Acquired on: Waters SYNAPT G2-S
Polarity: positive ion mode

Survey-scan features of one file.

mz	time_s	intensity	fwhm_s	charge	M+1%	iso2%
663.492	858	1.9e3	40	-	-	-
829.558	858	1.7e3	19	-	-	-
733.538	858	1.6e3	14	-	-	-
843.571	858	1.4e3	50	1	48	-
664.497	858	1.4e3	46	-	-	-
831.567	858	1.4e3	14	-	-	-
803.572	858	1.2e3	17	-	-	-
815.569	858	1.2e3	25	-	-	-
930.645	858	1.1e3	21	-	-	-
735.506	858	1.0e3	33	-	-	-
963.682	858	1.0e3	19	-	-	-
957.674	861	5.6e3	63	1	56	-
613.477	861	2.8e3	55	1	54	-
629.451	861	2.7e3	27	-	-	-
719.553	861	2.1e3	33	-	-	-
785.529	861	1.8e3	35	-	-	-
837.676	861	1.7e3	21	-	-	-
855.569	861	1.6e3	30	-	-	-
955.660	863	5.7e3	55	1	56	-
783.570	863	4.5e3	73	-	-	-
939.680	863	4.3e3	89	-	-	-
658.607	863	4.0e3	73	-	-	-
717.539	863	3.1e3	14	-	-	-
983.689	863	2.7e3	23	-	-	-
867.582	863	2.5e3	30	-	-	-
954.638	863	2.2e3	14	-	-	-
775.540	863	2.1e3	10	-	-	-
737.543	863	1.9e3	39	-	-	-
883.596	863	1.7e3	19	-	-	-
941.696	866	5.3e3	95	1	58	-
894.032	868	2.1e4	18	-	-	-
953.501	868	2.0e4	20	-	-	-
1021.465	868	1.9e4	18	-	-	-
953.434	868	1.9e4	18	-	-	-
953.367	868	1.8e4	20	-	-	-
893.846	868	1.8e4	20	-	-	-
893.907	868	1.7e4	20	-	-	-
1021.536	868	1.6e4	18	-	-	-
1021.393	868	1.6e4	18	-	-	-
893.782	868	1.5e4	20	-	-	-
894.158	868	1.5e4	18	-	-	-
1021.681	868	1.5e4	15	-	-	-
953.301	868	1.5e4	13	3	102	-
953.233	868	1.5e4	20	3	113	-
1100.042	868	1.5e4	9	-	-	-
1099.961	868	1.4e4	15	-	-	-
1100.115	868	1.1e4	13	-	-	-
1099.885	868	1.1e4	9	-	-	-
841.267	868	1.1e4	20	-	-	-
1099.805	868	1.1e4	13	-	-	-
1191.541	868	1.0e4	13	-	-	-
1191.459	868	1.0e4	9	-	-	-
953.703	868	1.0e4	22	-	-	-
1021.251	868	9.2e3	15	2	123	-
953.771	868	9.1e3	20	-	-	-
893.720	868	9.1e3	20	2	90	-
1021.825	868	8.1e3	15	-	-	-
1099.728	868	7.7e3	15	-	-	-
1100.345	868	7.5e3	18	-	-	-
1100.269	868	7.2e3	17	-	-	-
1191.796	868	7.1e3	15	-	-	-
1191.375	868	6.9e3	17	3	135	-
1191.873	868	6.2e3	20	-	-	-
893.596	868	5.9e3	15	-	-	-
892.783	868	5.6e3	18	-	-	-
1021.896	868	5.2e3	15	-	-	-
894.406	868	5.0e3	20	-	-	-
840.564	868	4.9e3	15	-	-	-
841.148	868	4.5e3	22	-	-	-
1099.656	868	4.3e3	20	-	-	-
952.234	868	3.5e3	20	-	-	-
98.961	870	4.9e4	11	-	-	-
139.987	870	2.8e4	11	-	-	-
1021.608	870	1.8e4	18	-	-	-
100.956	870	1.8e4	11	-	-	-
893.969	870	1.7e4	20	-	-	-
894.093	870	1.6e4	20	-	-	-
1021.322	870	1.5e4	13	-	-	-
1100.191	870	1.1e4	13	-	-	-
141.983	870	1.0e4	11	-	-	-
841.621	870	9.5e3	27	1	28	25
953.836	870	7.8e3	20	-	-	-
893.657	870	7.4e3	15	-	-	-
953.167	870	7.1e3	20	-	-	-
894.283	870	6.9e3	20	-	-	-
840.266	870	6.6e3	15	-	-	-
840.439	870	5.7e3	20	-	-	-
1021.177	870	5.6e3	20	-	-	-
894.347	870	5.5e3	20	-	-	-
1191.286	870	5.5e3	13	3	195	-
892.849	870	5.0e3	15	-	-	-
892.715	870	4.8e3	20	-	-	-
892.967	870	4.4e3	9	-	-	-
1100.425	870	4.1e3	15	-	-	-
1021.964	870	3.8e3	18	-	-	-
793.865	870	3.6e3	22	-	-	-
1099.577	870	3.3e3	13	-	-	-
891.286	870	3.2e3	18	-	-	-
952.168	870	3.2e3	13	-	-	-
955.691	870	2.6e3	19	-	-	-
954.965	870	2.5e3	17	-	-	-
896.588	870	2.2e3	17	-	-	-
843.562	870	2.1e3	23	-	-	-
793.694	873	5.8e3	18	-	-	-
840.207	873	4.6e3	18	-	-	-
793.582	873	4.1e3	20	3	119	-
840.329	873	3.7e3	20	-	-	-
840.622	873	3.5e3	24	-	-	-
840.678	873	3.2e3	18	-	-	-
895.785	873	3.0e3	13	-	-	-
896.221	873	2.6e3	15	-	-	-
751.023	873	2.2e3	18	-	-	-
841.500	876	1.5e4	22	-	-	-
841.326	876	1.4e4	20	-	-	-
794.695	876	1.1e4	18	-	-	-
793.750	876	7.9e3	15	-	-	-
793.639	876	7.3e3	13	-	-	-
794.583	876	7.1e3	22	3	77	-
840.318	876	6.9e3	15	-	-	-
840.383	876	6.2e3	18	-	-	-
793.805	876	6.0e3	20	-	-	-
795.084	876	4.9e3	18	-	-	-
840.506	876	4.8e3	15	-	-	-
751.918	876	4.7e3	20	-	-	-
752.025	876	4.6e3	13	-	-	-
752.975	876	4.6e3	20	-	-	-
752.869	876	4.5e3	15	-	-	-
892.655	876	4.2e3	20	-	-	-
841.911	876	4.1e3	20	-	-	-
893.030	876	3.8e3	15	2	87	-
753.138	876	3.6e3	19	-	-	-
794.030	876	3.3e3	15	-	-	-
955.096	876	3.1e3	15	-	-	-
752.242	876	3.1e3	19	-	-	-
841.031	876	3.1e3	15	-	-	-
841.852	876	3.1e3	15	-	-	-
895.156	876	2.0e3	18	-	-	-
841.384	879	1.6e4	20	-	-	-
841.443	879	1.4e4	22	-	-	-
841.560	879	1.3e4	20	-	-	-
794.752	879	1.1e4	18	-	-	-
794.642	879	9.3e3	18	-	-	-
841.209	879	9.2e3	18	-	-	-
841.680	879	8.8e3	22	-	-	-
794.534	879	7.0e3	20	3	168	-
752.922	879	6.4e3	17	-	-	-
1021.816	879	5.5e3	20	-	-	-
753.030	879	5.3e3	17	-	-	-
751.973	879	4.9e3	15	-	-	-
841.739	879	4.7e3	20	-	-	-
841.793	879	4.4e3	17	-	-	-
794.417	879	3.9e3	15	2	143	-
752.764	879	3.7e3	13	-	-	-
794.472	879	3.7e3	18	3	217	-
752.817	879	3.6e3	22	-	-	-
840.146	879	3.6e3	22	-	-	-
753.183	879	3.4e3	9	-	-	-
842.673	879	3.3e3	13	-	-	-
753.080	881	5.5e3	15	-	-	-
795.029	881	3.7e3	20	-	-	-
